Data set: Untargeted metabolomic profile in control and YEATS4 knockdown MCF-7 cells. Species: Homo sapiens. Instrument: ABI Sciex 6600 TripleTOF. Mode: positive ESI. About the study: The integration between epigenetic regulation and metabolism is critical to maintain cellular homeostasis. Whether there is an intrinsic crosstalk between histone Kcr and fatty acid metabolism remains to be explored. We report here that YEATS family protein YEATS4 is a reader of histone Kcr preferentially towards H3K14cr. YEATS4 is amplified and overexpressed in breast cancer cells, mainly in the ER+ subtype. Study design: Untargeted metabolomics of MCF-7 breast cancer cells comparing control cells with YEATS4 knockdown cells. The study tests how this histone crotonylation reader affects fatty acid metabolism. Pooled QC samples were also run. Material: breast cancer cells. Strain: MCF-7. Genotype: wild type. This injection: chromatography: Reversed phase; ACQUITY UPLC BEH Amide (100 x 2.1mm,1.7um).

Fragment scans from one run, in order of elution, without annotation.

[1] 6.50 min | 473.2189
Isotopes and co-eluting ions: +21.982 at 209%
strong (>30%): 126.060 156.083 235.096 252.114 253.095 270.121
medium (5-30%): 70.069 86.097 110.072 130.058

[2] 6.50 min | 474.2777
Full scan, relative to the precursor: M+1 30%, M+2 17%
strong (>30%): 129.108
medium (5-30%): 70.066 116.075 126.063 175.127 182.083 212.141 230.172 270.128 323.189

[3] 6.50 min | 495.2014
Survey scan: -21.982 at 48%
strong (>30%): 358.130 495.198
medium (5-30%): 123.055 225.094 238.081 243.105 275.088 305.819 341.117 375.155

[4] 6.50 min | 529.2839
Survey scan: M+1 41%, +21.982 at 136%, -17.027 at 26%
strong (>30%): 316.161
medium (5-30%): 44.017 70.070 143.084 169.100 219.100 374.059 387.217 412.757 495.198

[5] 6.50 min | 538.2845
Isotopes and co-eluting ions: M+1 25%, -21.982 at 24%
strong (>30%): 177.106 276.071 281.067 283.061 316.171 374.056 417.077 442.291 505.120 538.291

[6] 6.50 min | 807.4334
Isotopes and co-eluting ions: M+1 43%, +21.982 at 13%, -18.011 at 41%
strong (>30%): 359.179 557.273 656.368
medium (5-30%): 54.073 110.078 111.096 144.153 177.042 180.164 190.040

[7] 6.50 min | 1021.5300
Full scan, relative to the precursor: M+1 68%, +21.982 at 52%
strong (>30%): 807.443 1021.529
medium (5-30%): 145.167 173.054 185.974 202.860 212.100 233.165 247.165 804.048

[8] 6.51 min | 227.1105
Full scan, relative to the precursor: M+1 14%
strong (>30%): 70.067 84.047 103.011 116.079 140.005 181.106
medium (5-30%): 93.056 96.052 110.073 120.046

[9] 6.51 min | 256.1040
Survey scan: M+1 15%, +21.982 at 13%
strong (>30%): 86.096 104.111 125.004 166.067
medium (5-30%): 45.035 60.081 71.075 123.058 124.056 184.074

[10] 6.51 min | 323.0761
strong (>30%): 81.034 130.053 177.036
medium (5-30%): 70.068 76.044 85.042 110.069 131.046 181.068 288.079

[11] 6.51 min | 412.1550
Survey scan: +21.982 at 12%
strong (>30%): 130.053 152.075 216.094 234.112
medium (5-30%): 142.035 162.030 177.044 179.054 245.066 412.158

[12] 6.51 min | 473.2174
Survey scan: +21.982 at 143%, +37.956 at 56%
strong (>30%): 126.057 252.119 253.095 270.127
medium (5-30%): 84.046 110.082 156.080 203.108 235.089 353.171

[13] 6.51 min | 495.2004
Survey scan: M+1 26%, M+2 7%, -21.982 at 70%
strong (>30%): 358.138 495.204
medium (5-30%): 238.094 243.099 252.114 270.127 275.086 350.185 375.147 451.226

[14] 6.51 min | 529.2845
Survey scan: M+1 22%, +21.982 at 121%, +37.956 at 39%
strong (>30%): 316.158
medium (5-30%): 70.064 169.105 219.108 240.145 245.123 268.135 358.144 387.211 495.210

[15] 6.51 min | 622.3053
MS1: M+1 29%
strong (>30%): 622.307
medium (5-30%): 280.097 316.163
weak (<5%): 60.905 70.067 108.048 180.095 181.093 204.840 207.117

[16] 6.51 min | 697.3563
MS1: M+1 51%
strong (>30%): 390.026 599.373 697.354
medium (5-30%): 70.064 222.151 280.087 316.168 568.087 578.292 622.317

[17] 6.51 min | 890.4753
strong (>30%): 120.085 193.106 217.795 279.843 288.136 313.242 364.204 390.037 599.376 697.354

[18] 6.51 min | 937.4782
strong (>30%): 937.481
medium (5-30%): 125.831 667.290
weak (<5%): 190.094 212.178 279.244 352.037 374.048 377.167 470.964

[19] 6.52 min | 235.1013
strong (>30%): 60.047 84.047 85.028 102.062 130.055 148.068 151.865
medium (5-30%): 43.021 55.039 74.062

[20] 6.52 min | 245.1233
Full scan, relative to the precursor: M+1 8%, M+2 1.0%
strong (>30%): 70.067

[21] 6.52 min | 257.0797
strong (>30%): 70.067
medium (5-30%): 136.066
weak (<5%): 86.098 184.078

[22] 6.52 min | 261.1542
strong (>30%): 215.148 261.158
medium (5-30%): 58.068 70.069 71.069 86.063 98.981 100.078 173.994 184.070

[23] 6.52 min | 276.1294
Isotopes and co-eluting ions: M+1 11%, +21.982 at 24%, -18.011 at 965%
strong (>30%): 44.051 84.046
medium (5-30%): 74.062 100.078 102.056 110.062 130.055 146.086 155.088 156.068

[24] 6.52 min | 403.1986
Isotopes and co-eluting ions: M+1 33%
strong (>30%): 70.066 130.053 155.086 175.125 201.132 256.142 274.203 386.244
medium (5-30%): 44.048 72.062

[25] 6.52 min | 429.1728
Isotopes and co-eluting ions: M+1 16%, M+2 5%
strong (>30%): 122.075 156.064 300.124 429.172
medium (5-30%): 179.054 308.107
weak (<5%): 412.143

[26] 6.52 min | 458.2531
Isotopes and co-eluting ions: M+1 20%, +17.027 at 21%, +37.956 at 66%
strong (>30%): 122.075 300.124 429.172 458.253
medium (5-30%): 156.064 172.112 197.106 308.102 343.183 361.201

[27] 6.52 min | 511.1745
strong (>30%): 70.066 147.085 197.102 341.228 374.113 458.238
medium (5-30%): 65.052 177.031 178.040 188.982

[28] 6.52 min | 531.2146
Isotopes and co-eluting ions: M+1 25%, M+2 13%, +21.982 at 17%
strong (>30%): 327.135
medium (5-30%): 129.106 184.004 187.078 243.050 345.149 385.016 401.030 511.190 531.216

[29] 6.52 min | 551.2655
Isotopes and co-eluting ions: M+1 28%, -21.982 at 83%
strong (>30%): 551.270
medium (5-30%): 422.221
weak (<5%): 141.103 223.261 226.777 243.050 244.044 327.122 376.196 531.213

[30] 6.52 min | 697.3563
strong (>30%): 551.261 599.380 697.346
medium (5-30%): 61.001 64.940 66.920 130.893 390.034 584.286 645.118
